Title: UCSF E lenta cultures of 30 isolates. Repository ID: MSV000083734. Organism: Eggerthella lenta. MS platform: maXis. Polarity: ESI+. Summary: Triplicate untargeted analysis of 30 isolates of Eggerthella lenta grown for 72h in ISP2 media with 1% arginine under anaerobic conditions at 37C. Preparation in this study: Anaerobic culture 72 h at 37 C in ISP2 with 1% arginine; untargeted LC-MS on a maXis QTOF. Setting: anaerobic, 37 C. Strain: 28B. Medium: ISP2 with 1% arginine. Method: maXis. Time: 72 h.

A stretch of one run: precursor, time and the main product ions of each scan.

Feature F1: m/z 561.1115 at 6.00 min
561.111 (100)
468.083 (7)
443.089 (5)
349.161 (7)
307.125 (5)
250.997 (5)
227.121 (5)
209.074 (7)
173.063 (6)
171.033 (5)
139.010 (8)
123.041 (12)
113.061 (13)
97.066 (10)

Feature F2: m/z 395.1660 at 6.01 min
395.168 (100)
310.238 (8)
253.101 (7)
220.061 (9)
191.952 (7)
175.024 (10)
172.024 (9)
165.052 (10)
139.007 (8)
138.137 (7)
137.138 (7)
132.964 (7)
97.066 (8)
85.068 (7)

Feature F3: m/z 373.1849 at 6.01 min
373.183 (100)
371.214 (28)
371.166 (44)
356.069 (38)
355.067 (33)
285.010 (28)
267.999 (30)
183.069 (29)
165.132 (25)
159.117 (27)
129.070 (25)
119.081 (30)
111.082 (24)
86.060 (28)

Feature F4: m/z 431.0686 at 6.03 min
417.035 (19)
415.036 (65)
346.983 (19)
345.978 (50)
344.978 (100)
328.972 (38)
327.967 (31)
326.969 (45)
312.299 (31)
311.297 (77)
268.973 (18)
193.085 (18)
123.043 (24)
91.059 (21)

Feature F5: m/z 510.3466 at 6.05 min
510.346 (58)
430.391 (10)
313.302 (4)
312.298 (22)
311.295 (100)
244.082 (9)
164.129 (2)
85.101 (3)

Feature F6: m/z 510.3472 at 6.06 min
510.348 (52)
430.394 (6)
313.302 (2)
312.299 (24)
311.296 (100)
244.083 (6)
193.087 (2)
164.129 (4)
123.040 (2)
120.102 (2)
95.085 (2)

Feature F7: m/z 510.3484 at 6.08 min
510.353 (55)
508.341 (9)
402.985 (10)
327.207 (15)
323.184 (10)
312.295 (29)
311.295 (100)
251.126 (16)
222.123 (10)
167.081 (9)
165.090 (10)
133.085 (22)
104.056 (10)
89.060 (14)

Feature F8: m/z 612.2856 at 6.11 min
610.331 (3)
609.370 (7)
534.322 (4)
533.340 (25)
532.428 (3)
532.330 (100)
408.347 (5)
313.158 (3)
312.296 (11)
311.297 (80)
287.111 (3)
255.125 (3)
181.083 (3)
102.092 (11)

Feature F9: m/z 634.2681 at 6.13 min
634.267 (90)
510.288 (20)
469.713 (5)
368.342 (4)
319.116 (5)
312.304 (31)
311.296 (100)
289.141 (4)
204.028 (5)
142.938 (14)
140.047 (5)
131.069 (7)
131.009 (5)
123.042 (4)

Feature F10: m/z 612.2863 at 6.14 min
610.359 (3)
609.364 (12)
569.008 (3)
534.332 (7)
533.332 (20)
532.329 (100)
411.231 (4)
312.303 (11)
311.296 (55)
295.119 (3)
209.080 (4)
140.081 (3)
123.043 (5)
102.091 (13)

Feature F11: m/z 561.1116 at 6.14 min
561.119 (100)
494.246 (13)
456.353 (14)
346.961 (12)
311.141 (15)
285.132 (13)
269.974 (14)
260.163 (19)
251.087 (12)
231.038 (12)
228.971 (13)
181.085 (23)
123.041 (35)
119.082 (13)

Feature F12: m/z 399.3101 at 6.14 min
399.310 (100)
397.252 (20)
339.147 (6)
211.098 (6)
209.089 (7)
207.102 (5)
183.061 (5)
157.016 (5)
146.031 (5)
137.059 (6)
123.080 (5)
123.045 (10)
122.071 (6)
100.123 (4)

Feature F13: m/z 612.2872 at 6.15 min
610.374 (9)
609.360 (24)
534.331 (7)
533.334 (25)
532.326 (100)
438.347 (5)
327.146 (4)
312.309 (5)
312.272 (3)
311.293 (37)
293.137 (4)
237.110 (5)
197.078 (4)
137.057 (4)

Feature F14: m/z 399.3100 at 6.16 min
399.311 (100)
397.246 (10)
397.206 (8)
280.102 (9)
209.079 (11)
199.091 (10)
195.114 (10)
181.086 (8)
171.041 (8)
156.947 (10)
137.095 (12)
137.060 (9)
132.079 (8)
123.040 (12)

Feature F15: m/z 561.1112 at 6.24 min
561.112 (100)
559.272 (7)
293.104 (5)
277.144 (6)
271.119 (5)
271.017 (6)
267.124 (6)
185.070 (5)
181.082 (9)
159.117 (5)
151.109 (5)
147.076 (6)
119.089 (5)
103.012 (6)

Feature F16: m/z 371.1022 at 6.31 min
357.071 (12)
356.072 (34)
355.071 (100)
299.065 (14)
286.010 (11)
285.011 (80)
281.053 (12)
268.979 (18)
267.000 (51)
250.967 (16)
248.992 (8)
178.965 (11)
149.045 (9)
91.058 (13)

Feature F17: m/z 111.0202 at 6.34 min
107.014 (7)
106.014 (15)
98.998 (7)
98.001 (19)
97.008 (100)
96.009 (8)
94.002 (9)
89.000 (6)
88.005 (87)
87.004 (49)
84.995 (19)
83.997 (12)
79.996 (7)
78.999 (53)

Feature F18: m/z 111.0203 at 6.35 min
107.015 (6)
100.014 (21)
98.003 (17)
97.010 (72)
96.010 (11)
89.002 (24)
88.024 (17)
88.005 (100)
87.004 (28)
83.997 (5)
82.995 (6)
79.999 (10)
78.998 (55)
77.999 (12)

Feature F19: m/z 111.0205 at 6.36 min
109.017 (8)
100.015 (15)
98.007 (43)
97.026 (6)
97.009 (39)
89.002 (23)
88.004 (100)
87.003 (37)
84.994 (6)
83.997 (16)
82.997 (6)
80.000 (9)
79.000 (49)
78.000 (27)

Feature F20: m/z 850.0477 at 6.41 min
850.059 (13)
808.000 (100)
729.295 (9)
675.984 (10)
340.927 (9)
339.932 (7)
330.882 (7)
245.931 (9)
227.928 (21)
223.008 (6)
175.992 (13)
165.095 (7)
123.042 (8)
97.065 (6)

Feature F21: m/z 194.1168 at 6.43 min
194.120 (100)
182.083 (13)
180.089 (7)
171.029 (10)
166.050 (13)
164.098 (15)
154.038 (9)
138.067 (11)
137.100 (12)
135.047 (12)
116.986 (10)
109.104 (12)
107.050 (9)
80.947 (10)

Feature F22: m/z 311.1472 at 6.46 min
311.148 (12)
309.126 (13)
300.062 (20)
299.062 (100)
283.032 (29)
281.051 (29)
266.999 (15)
265.023 (13)
248.989 (14)
227.022 (8)
225.043 (23)
207.035 (11)
191.000 (15)
181.085 (15)

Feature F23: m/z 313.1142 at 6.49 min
301.060 (11)
300.064 (24)
299.063 (100)
283.032 (21)
282.053 (8)
281.052 (41)
267.000 (20)
265.022 (15)
248.989 (19)
225.043 (29)
223.065 (5)
209.011 (6)
207.033 (20)
191.001 (8)

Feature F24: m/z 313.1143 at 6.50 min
301.058 (10)
300.061 (21)
299.062 (100)
283.032 (16)
282.055 (5)
281.050 (28)
266.999 (13)
265.020 (12)
248.989 (14)
225.044 (22)
223.065 (9)
209.011 (6)
207.034 (8)
190.999 (10)

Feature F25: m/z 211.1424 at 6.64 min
211.145 (100)
195.137 (10)
170.111 (11)
168.075 (8)
167.146 (4)
157.015 (7)
154.078 (28)
138.124 (30)
128.105 (12)
101.076 (12)
86.096 (20)

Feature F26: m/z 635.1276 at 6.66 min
635.127 (100)
633.465 (11)
633.346 (20)
633.287 (12)
249.215 (13)
223.063 (15)
217.009 (11)
208.041 (12)
207.036 (12)
199.071 (12)
197.076 (11)
158.996 (11)
131.086 (11)
107.009 (11)

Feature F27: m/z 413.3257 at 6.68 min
413.327 (100)
411.205 (16)
411.090 (12)
281.090 (14)
278.085 (10)
249.120 (8)
238.109 (10)
213.090 (8)
153.049 (19)
139.068 (10)
133.063 (10)
123.077 (14)
123.038 (14)
78.992 (9)

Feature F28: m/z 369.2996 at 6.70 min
369.294 (100)
355.070 (19)
283.111 (11)
266.996 (10)
265.026 (20)
237.114 (13)
181.081 (13)
179.108 (14)
177.099 (10)
169.088 (12)
165.050 (11)
155.071 (11)
123.042 (13)
81.068 (11)

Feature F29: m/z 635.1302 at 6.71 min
635.129 (100)
295.120 (6)
255.125 (5)
225.081 (7)
222.088 (5)
209.015 (6)
202.000 (5)
197.076 (8)
195.099 (7)
181.087 (8)
137.053 (7)
131.082 (5)
123.043 (9)
115.073 (5)

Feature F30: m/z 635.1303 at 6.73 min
635.130 (100)
633.300 (3)
632.352 (6)
631.472 (4)
374.092 (4)
359.169 (4)
356.182 (4)
291.220 (5)
291.159 (4)
209.082 (4)
192.999 (3)
169.072 (4)
123.042 (5)
121.060 (7)

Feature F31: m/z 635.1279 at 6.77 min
635.133 (100)
633.360 (6)
365.156 (8)
321.240 (6)
321.166 (6)
310.177 (6)
299.147 (6)
251.090 (7)
225.061 (7)
205.094 (7)
197.074 (6)
137.059 (13)
123.042 (12)
95.087 (6)

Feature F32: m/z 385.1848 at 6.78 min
383.169 (43)
299.072 (27)
237.115 (34)
225.043 (38)
223.063 (75)
211.098 (26)
209.012 (51)
207.099 (30)
207.031 (38)
197.079 (48)
190.998 (34)
149.047 (33)
137.057 (34)
123.041 (100)

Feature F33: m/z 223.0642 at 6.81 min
223.065 (78)
209.014 (40)
208.031 (25)
207.034 (100)
200.973 (17)
193.991 (9)
192.002 (10)
191.003 (35)
182.971 (19)
161.132 (7)
160.959 (10)
155.972 (8)
153.023 (10)
113.066 (10)

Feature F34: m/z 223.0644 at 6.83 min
223.065 (69)
210.009 (11)
209.009 (43)
208.032 (29)
207.032 (100)
197.066 (10)
191.003 (40)
185.063 (14)
181.058 (10)
178.964 (23)
175.979 (13)
147.942 (10)
131.001 (11)
121.098 (19)

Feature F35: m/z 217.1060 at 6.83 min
217.106 (100)
198.063 (23)
177.092 (17)
176.971 (22)
165.979 (6)
160.114 (17)
151.987 (11)
137.091 (14)
135.928 (16)
133.930 (15)
123.085 (19)
115.962 (15)
112.990 (8)
112.905 (9)

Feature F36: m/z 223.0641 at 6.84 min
223.064 (54)
209.010 (14)
207.033 (100)
192.996 (9)
191.000 (10)
182.960 (13)
161.095 (9)
160.954 (13)
155.975 (9)
152.961 (9)
140.947 (10)
133.010 (8)
125.025 (8)
123.085 (10)

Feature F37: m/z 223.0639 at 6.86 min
223.067 (100)
209.014 (65)
208.040 (20)
207.032 (85)
195.036 (11)
192.005 (19)
191.003 (58)
182.960 (10)
176.984 (10)
166.977 (10)
164.991 (17)
146.973 (10)
85.948 (11)
82.035 (10)

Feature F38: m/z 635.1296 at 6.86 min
635.130 (100)
633.351 (5)
632.327 (6)
624.210 (4)
465.261 (4)
318.158 (4)
309.132 (4)
307.193 (5)
237.118 (4)
197.076 (6)
182.152 (5)
162.100 (4)
137.058 (9)
123.041 (5)

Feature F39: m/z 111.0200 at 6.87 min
109.018 (10)
106.015 (26)
101.011 (7)
100.013 (23)
98.996 (7)
98.003 (16)
97.010 (97)
89.003 (31)
88.004 (100)
87.003 (26)
83.996 (27)
79.997 (8)
78.999 (34)
77.999 (8)

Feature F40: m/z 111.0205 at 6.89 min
109.020 (6)
107.011 (8)
106.015 (19)
101.011 (10)
98.006 (23)
97.009 (70)
96.011 (11)
91.007 (9)
89.001 (16)
88.004 (100)
87.004 (18)
83.997 (11)
79.995 (13)
78.999 (38)

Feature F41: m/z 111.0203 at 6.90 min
106.013 (15)
101.013 (11)
100.013 (14)
98.004 (32)
97.009 (71)
94.000 (7)
93.003 (12)
89.001 (11)
88.005 (100)
84.993 (7)
83.997 (27)
79.998 (24)
78.999 (40)
77.998 (5)

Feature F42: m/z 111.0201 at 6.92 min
111.019 (8)
106.016 (9)
101.014 (6)
100.012 (14)
98.004 (32)
97.009 (77)
93.001 (8)
89.001 (25)
88.004 (100)
87.004 (8)
83.997 (46)
83.004 (5)
79.998 (12)
79.000 (40)

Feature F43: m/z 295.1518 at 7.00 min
295.152 (69)
293.171 (48)
293.135 (37)
281.054 (100)
257.248 (74)
237.109 (60)
207.098 (43)
207.032 (46)
177.122 (51)
177.087 (30)
163.072 (28)
149.131 (34)
95.085 (60)
82.075 (29)

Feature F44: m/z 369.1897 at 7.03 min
367.202 (19)
356.081 (24)
355.071 (66)
286.001 (18)
285.012 (100)
281.058 (20)
279.125 (19)
253.108 (16)
195.101 (27)
183.067 (25)
137.062 (31)
123.079 (28)
123.044 (38)
91.056 (19)

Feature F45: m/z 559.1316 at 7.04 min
559.132 (100)
373.103 (2)
371.097 (2)
358.074 (2)
357.072 (3)
355.085 (4)
299.077 (2)
281.047 (3)
268.999 (2)
227.042 (2)
225.064 (5)
225.043 (3)
209.031 (2)
123.041 (2)

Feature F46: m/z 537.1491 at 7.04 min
371.101 (40)
357.068 (14)
356.072 (36)
355.071 (100)
299.061 (25)
285.011 (23)
281.052 (21)
267.001 (36)
250.969 (17)
248.990 (14)
225.044 (40)
223.064 (56)
207.033 (53)
191.001 (30)

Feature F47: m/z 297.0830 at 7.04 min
282.048 (42)
281.054 (100)
267.022 (38)
267.000 (48)
248.988 (63)
237.111 (38)
235.117 (29)
225.045 (50)
210.013 (38)
208.027 (31)
207.034 (56)
191.000 (65)
123.042 (44)
101.909 (28)

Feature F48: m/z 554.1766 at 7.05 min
372.104 (26)
371.102 (95)
356.071 (31)
355.071 (96)
299.062 (53)
285.010 (39)
281.052 (40)
267.000 (53)
248.990 (21)
225.043 (90)
223.064 (97)
208.034 (20)
207.032 (100)
191.001 (32)

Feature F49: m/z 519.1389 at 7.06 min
415.037 (30)
359.031 (18)
344.976 (23)
326.966 (18)
300.064 (22)
299.062 (100)
282.052 (15)
281.052 (77)
265.023 (21)
248.990 (16)
225.043 (12)
167.056 (19)
149.045 (48)
147.065 (43)

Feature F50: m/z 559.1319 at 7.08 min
559.133 (100)
373.102 (2)
358.068 (1)
357.070 (3)
356.068 (1)
267.002 (1)
227.040 (1)
226.042 (1)
225.045 (2)
224.065 (1)
223.064 (2)
209.030 (1)
207.032 (2)
191.002 (1)

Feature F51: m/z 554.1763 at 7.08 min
372.105 (36)
371.103 (93)
356.073 (35)
355.071 (100)
299.063 (41)
297.083 (21)
285.011 (24)
281.052 (47)
267.000 (43)
225.044 (80)
224.066 (18)
223.064 (84)
207.033 (86)
191.001 (36)

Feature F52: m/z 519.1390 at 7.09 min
416.044 (15)
415.041 (42)
344.977 (28)
326.961 (25)
301.060 (22)
300.059 (37)
299.063 (100)
283.032 (19)
281.050 (50)
265.022 (18)
223.066 (19)
150.049 (17)
149.045 (38)
147.066 (42)

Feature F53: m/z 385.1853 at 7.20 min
385.190 (86)
338.342 (63)
321.315 (28)
299.075 (26)
255.125 (41)
225.040 (100)
207.032 (83)
205.011 (27)
197.078 (31)
191.001 (80)
177.090 (27)
163.071 (26)
123.042 (83)
109.099 (29)

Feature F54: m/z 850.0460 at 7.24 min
850.051 (10)
808.998 (25)
808.000 (100)
675.979 (16)
319.939 (17)
293.163 (10)
274.161 (10)
228.907 (11)
227.923 (10)
210.918 (11)
181.085 (18)
177.088 (10)
123.044 (12)
97.066 (13)

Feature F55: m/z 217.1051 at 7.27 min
217.104 (100)
198.991 (2)
189.992 (8)
187.142 (8)
181.053 (5)
153.938 (6)
139.078 (5)
133.939 (8)
81.067 (5)

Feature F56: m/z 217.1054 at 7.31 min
217.105 (100)
190.125 (7)
174.965 (11)
169.117 (6)
144.096 (11)
125.060 (18)
124.953 (7)
114.946 (6)
110.909 (3)
97.064 (9)

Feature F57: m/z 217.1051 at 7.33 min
217.105 (100)
191.958 (10)
185.120 (9)
179.907 (10)
176.003 (10)
174.987 (16)
140.993 (12)
135.931 (8)
135.887 (6)
133.988 (12)
119.086 (9)
115.077 (17)
100.054 (10)
85.067 (14)

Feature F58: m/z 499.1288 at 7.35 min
499.127 (100)
497.231 (24)
267.162 (12)
253.144 (13)
251.098 (12)
225.048 (10)
223.093 (21)
209.074 (9)
198.081 (9)
139.072 (14)
137.057 (20)
123.040 (13)
121.064 (10)
111.118 (13)

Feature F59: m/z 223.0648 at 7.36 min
223.065 (100)
209.013 (53)
208.034 (35)
207.031 (71)
200.971 (28)
192.000 (18)
191.001 (64)
189.021 (18)
186.974 (13)
169.956 (13)
159.117 (16)
156.971 (13)
119.082 (17)
83.928 (14)

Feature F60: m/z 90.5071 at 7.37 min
90.506 (17)
88.567 (20)
88.005 (100)
78.998 (29)

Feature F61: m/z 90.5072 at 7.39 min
89.001 (11)
88.024 (10)
88.004 (100)
84.992 (12)
83.995 (8)
79.995 (9)
78.998 (68)
77.999 (10)

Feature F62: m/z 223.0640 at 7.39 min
223.064 (52)
209.019 (50)
208.035 (19)
207.061 (19)
207.033 (92)
197.131 (20)
191.000 (100)
179.102 (14)
163.952 (16)
162.972 (23)
141.936 (15)
139.973 (15)
137.095 (17)
127.115 (21)

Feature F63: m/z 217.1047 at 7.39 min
217.104 (100)
135.925 (5)
134.055 (8)
133.923 (12)
129.053 (10)
126.967 (19)
123.080 (10)
115.078 (18)
112.074 (10)
80.951 (16)

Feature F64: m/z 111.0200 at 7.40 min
109.016 (7)
106.015 (19)
101.011 (13)
100.014 (23)
98.998 (6)
98.002 (20)
97.010 (93)
94.001 (6)
89.001 (17)
88.004 (100)
86.943 (5)
83.998 (8)
79.997 (11)
78.999 (66)

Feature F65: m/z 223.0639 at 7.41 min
223.066 (100)
208.032 (16)
207.032 (98)
200.977 (23)
191.003 (48)
182.962 (24)
179.072 (16)
175.976 (34)
153.995 (19)
152.964 (19)
140.953 (16)
137.964 (22)
116.976 (16)
114.947 (25)

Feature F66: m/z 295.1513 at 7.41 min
295.153 (79)
293.172 (58)
293.138 (100)
267.000 (39)
265.017 (68)
248.983 (35)
237.110 (49)
223.098 (43)
221.116 (74)
187.155 (33)
185.130 (40)
177.080 (36)
162.997 (35)
123.040 (47)

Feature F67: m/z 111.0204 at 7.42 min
106.014 (23)
101.014 (4)
100.013 (10)
98.001 (23)
97.009 (61)
93.004 (6)
89.002 (12)
88.004 (100)
87.003 (3)
84.995 (3)
84.071 (4)
83.995 (6)
79.998 (4)
78.999 (30)

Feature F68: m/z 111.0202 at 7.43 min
109.018 (12)
106.015 (17)
101.009 (10)
100.013 (12)
98.002 (23)
97.009 (52)
93.002 (10)
91.005 (8)
89.004 (15)
88.004 (100)
87.004 (8)
83.996 (16)
79.996 (18)
78.999 (22)

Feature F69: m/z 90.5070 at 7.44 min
89.004 (39)
88.066 (10)
88.005 (100)
86.969 (12)
83.998 (30)
79.994 (16)
79.000 (76)

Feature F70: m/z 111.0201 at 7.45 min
109.018 (11)
106.015 (10)
101.011 (6)
100.012 (10)
98.998 (4)
98.002 (22)
97.009 (60)
93.002 (9)
89.001 (12)
88.005 (100)
84.993 (4)
83.996 (9)
79.996 (7)
78.999 (42)

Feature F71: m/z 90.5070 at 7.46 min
88.999 (19)
88.005 (100)
83.998 (7)
79.997 (8)
79.102 (6)
78.998 (15)

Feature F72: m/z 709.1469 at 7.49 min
709.149 (100)
707.449 (4)
707.379 (8)
705.492 (5)
435.198 (4)
349.155 (4)
329.157 (4)
271.114 (6)
267.125 (4)
239.089 (4)
205.085 (4)
197.078 (8)
124.084 (4)
123.041 (5)

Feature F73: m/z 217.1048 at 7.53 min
217.104 (100)
199.183 (10)
183.042 (15)
178.993 (12)
174.990 (10)
174.957 (11)
174.104 (16)
172.958 (11)
135.917 (16)
133.974 (16)
133.927 (11)
126.969 (9)
109.100 (12)
75.951 (13)

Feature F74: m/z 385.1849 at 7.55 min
385.183 (100)
383.278 (30)
383.163 (29)
255.128 (36)
253.104 (26)
248.990 (28)
223.061 (60)
211.095 (37)
197.080 (29)
191.003 (25)
137.061 (34)
123.084 (31)
123.041 (73)
93.070 (29)

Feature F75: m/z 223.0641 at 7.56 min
223.062 (61)
211.012 (16)
209.029 (58)
208.032 (37)
207.033 (100)
192.011 (14)
191.001 (26)
169.957 (14)
153.960 (15)
146.943 (16)
143.935 (13)
121.095 (12)
87.079 (15)
83.084 (16)

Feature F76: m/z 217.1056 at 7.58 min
217.105 (100)
201.102 (8)
192.997 (6)
191.974 (6)
175.975 (6)
161.080 (9)
154.075 (5)
135.080 (5)
125.059 (6)
124.084 (7)
123.083 (8)
123.022 (9)
112.037 (5)
77.024 (5)

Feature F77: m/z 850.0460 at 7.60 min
850.052 (18)
809.014 (33)
808.007 (100)
675.995 (22)
475.224 (12)
325.125 (7)
299.925 (8)
227.918 (10)
211.097 (8)
197.082 (8)
181.083 (8)
123.082 (7)
123.040 (11)
115.076 (13)

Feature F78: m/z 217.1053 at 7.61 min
217.107 (100)
178.082 (10)
175.119 (9)
153.084 (9)
151.921 (7)
130.076 (8)
129.995 (8)
127.038 (9)
116.971 (18)
113.068 (7)
110.978 (11)
110.107 (8)
108.082 (9)
84.082 (7)

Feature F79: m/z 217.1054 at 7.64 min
217.106 (100)
174.957 (11)
168.962 (11)
154.070 (8)
151.938 (13)
135.926 (18)
125.073 (8)
121.084 (18)
115.961 (5)
113.062 (11)
111.081 (14)
98.050 (21)

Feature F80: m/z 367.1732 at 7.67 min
367.169 (78)
365.227 (26)
365.193 (58)
365.161 (48)
365.125 (24)
307.148 (25)
266.997 (29)
237.111 (22)
209.082 (31)
197.082 (39)
181.086 (60)
179.109 (41)
163.076 (23)
123.041 (100)

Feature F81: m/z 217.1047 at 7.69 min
217.106 (100)
210.894 (15)
199.054 (8)
192.996 (4)
174.961 (14)
157.021 (9)
156.959 (9)
145.072 (12)
137.930 (9)
134.928 (11)
129.943 (10)
124.081 (8)
99.065 (13)
92.905 (12)

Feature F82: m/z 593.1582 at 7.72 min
400.987 (16)
357.069 (14)
356.072 (38)
355.070 (100)
299.063 (14)
285.011 (19)
281.054 (12)
266.999 (19)
265.021 (12)
250.968 (12)
239.094 (17)
221.083 (15)
149.044 (13)
147.065 (18)

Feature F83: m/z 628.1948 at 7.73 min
429.091 (23)
373.097 (19)
372.102 (38)
371.103 (100)
356.069 (26)
355.070 (80)
299.062 (38)
285.010 (32)
281.053 (46)
267.000 (52)
225.044 (55)
223.064 (75)
207.032 (61)
191.001 (26)

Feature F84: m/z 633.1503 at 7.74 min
633.151 (100)
373.100 (3)
372.103 (2)
371.104 (2)
357.069 (3)
355.070 (3)
267.000 (2)
227.044 (1)
225.048 (2)
224.065 (2)
223.065 (2)
209.029 (2)
207.033 (2)
191.000 (1)

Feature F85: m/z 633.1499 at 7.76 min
633.150 (100)
374.098 (2)
373.098 (3)
371.102 (3)
357.065 (3)
345.151 (3)
329.153 (2)
299.057 (2)
266.996 (2)
225.047 (3)
223.064 (2)
209.030 (2)
208.031 (2)
207.029 (3)

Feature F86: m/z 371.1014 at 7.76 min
369.197 (26)
356.073 (36)
355.069 (100)
313.126 (19)
287.004 (21)
286.008 (19)
285.011 (79)
282.058 (19)
281.053 (18)
266.999 (67)
250.968 (24)
149.042 (18)
137.058 (20)
125.021 (24)

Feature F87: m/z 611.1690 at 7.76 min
609.362 (22)
429.088 (11)
372.099 (14)
371.104 (37)
356.075 (25)
355.071 (100)
285.010 (22)
281.050 (16)
268.979 (10)
266.997 (28)
225.041 (31)
223.066 (28)
207.032 (33)
124.048 (10)

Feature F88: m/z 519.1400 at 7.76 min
417.031 (30)
415.042 (86)
344.977 (78)
327.969 (25)
326.966 (55)
300.061 (26)
299.061 (82)
296.918 (28)
281.055 (37)
239.095 (26)
167.056 (50)
149.045 (100)
147.068 (91)
123.041 (26)

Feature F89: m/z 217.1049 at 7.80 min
217.105 (100)
182.125 (6)
177.134 (7)
161.101 (8)
160.111 (10)
156.111 (3)
153.935 (6)
151.944 (18)
135.931 (6)
133.928 (10)
96.902 (6)

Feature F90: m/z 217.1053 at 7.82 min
217.107 (100)
215.015 (8)
177.138 (5)
176.093 (7)
155.082 (9)
141.093 (11)
136.932 (9)

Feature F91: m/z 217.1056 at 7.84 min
217.105 (100)
211.038 (5)
176.951 (3)
154.945 (5)
151.939 (5)
140.997 (4)
135.928 (14)
133.929 (13)
130.092 (7)
129.101 (4)
121.104 (8)
106.045 (6)
99.043 (6)
94.902 (5)
